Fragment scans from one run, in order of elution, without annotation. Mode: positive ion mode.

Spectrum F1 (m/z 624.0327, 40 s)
{'331.953','2' '393.969','3' '413.975','2' '415.971','2' '455.986','3' '475.992','3' '477.987','6' '540.005','12' '558.014','5' '622.029','100' '624.034','2'}

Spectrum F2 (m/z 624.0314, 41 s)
{'393.969','3' '413.974','2' '455.985','3' '475.992','3' '477.988','5' '540.005','12' '558.015','4' '622.029','100' '624.031','2'}

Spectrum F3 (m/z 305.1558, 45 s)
{'108.065','8' '121.100','5' '132.079','3' '162.022','4' '169.061','4' '170.068','4' '185.082','16' '186.089','29' '187.090','6' '188.070','3' '188.099','4' '190.867','3' '206.031','7' '221.045','6' '222.041','5' '223.055','24' '224.056','6' '305.156','100'}

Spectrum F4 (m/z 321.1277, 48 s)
{'100.992','36' '124.992','17' '136.061','13' '144.079','19' '145.017','88' '163.027','29' '178.071','16' '181.037','18' '187.025','17' '189.042','75' '207.053','72' '231.049','19' '233.068','100' '251.079','25' '268.894','21' '269.176','14' '277.095','85' '321.124','15'}

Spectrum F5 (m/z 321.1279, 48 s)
{'100.991','26' '129.105','11' '136.061','20' '145.015','88' '159.091','15' '163.028','37' '181.035','17' '189.043','75' '205.049','20' '207.054','88' '233.069','100' '234.872','11' '251.078','39' '273.189','11' '277.095','94' '289.978','12' '316.889','11' '321.133','18'}

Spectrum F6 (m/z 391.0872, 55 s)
{'100.992','10' '145.017','28' '163.027','12' '165.034','10' '187.071','10' '189.043','58' '207.053','43' '233.068','87' '251.080','35' '259.079','10' '277.095','100' '278.096','16' '295.106','14' '309.151','15' '311.164','18' '327.163','14' '329.176','16' '347.183','14'}

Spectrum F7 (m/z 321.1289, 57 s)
{'100.990','26' '136.061','24' '142.999','14' '145.016','100' '163.027','51' '181.038','16' '188.016','23' '189.043','59' '189.069','15' '206.029','12' '207.053','72' '231.053','14' '233.068','72' '234.073','14' '251.079','41' '267.880','15' '277.094','59' '295.106','12'}

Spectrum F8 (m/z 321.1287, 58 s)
{'100.993','29' '136.061','27' '145.017','84' '163.027','60' '177.064','16' '178.070','21' '187.028','12' '189.042','77' '190.046','15' '207.053','69' '225.061','14' '231.050','15' '233.070','100' '234.072','17' '250.874','18' '251.079','29' '277.095','79' '278.099','13'}

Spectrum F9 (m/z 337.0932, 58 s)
{'116.962','28' '136.060','17' '160.986','44' '163.026','17' '178.999','68' '202.996','25' '204.012','15' '205.014','90' '222.015','16' '223.025','24' '231.025','19' '247.045','19' '248.031','16' '249.041','100' '250.044','16' '263.055','49' '293.067','93' '337.095','53'}

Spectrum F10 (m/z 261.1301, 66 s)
{'95.021','9' '113.961','10' '133.949','9' '147.084','10' '156.977','9' '159.014','12' '160.940','11' '177.059','10' '190.954','10' '196.000','10' '196.922','9' '198.966','9' '206.101','9' '206.915','10' '210.903','10' '227.048','9' '250.878','14' '261.129','100'}

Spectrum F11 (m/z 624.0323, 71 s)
{'393.969','3' '413.976','2' '415.970','2' '455.988','3' '475.992','4' '477.987','5' '540.005','12' '558.014','4' '622.029','100' '624.032','2'}

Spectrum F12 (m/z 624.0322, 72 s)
{'331.952','2' '393.969','3' '455.986','2' '475.992','3' '477.988','5' '540.005','10' '558.015','4' '622.029','100'}

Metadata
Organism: Homo sapiens
Acquired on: maXis
Study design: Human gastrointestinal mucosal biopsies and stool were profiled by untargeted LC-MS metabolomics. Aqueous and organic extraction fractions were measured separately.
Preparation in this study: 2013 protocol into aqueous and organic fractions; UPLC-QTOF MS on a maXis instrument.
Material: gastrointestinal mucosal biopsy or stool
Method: aqueous extract, maXis
Project: Human dataset
Keywords: Human, Gastrointestinal tract
Accession: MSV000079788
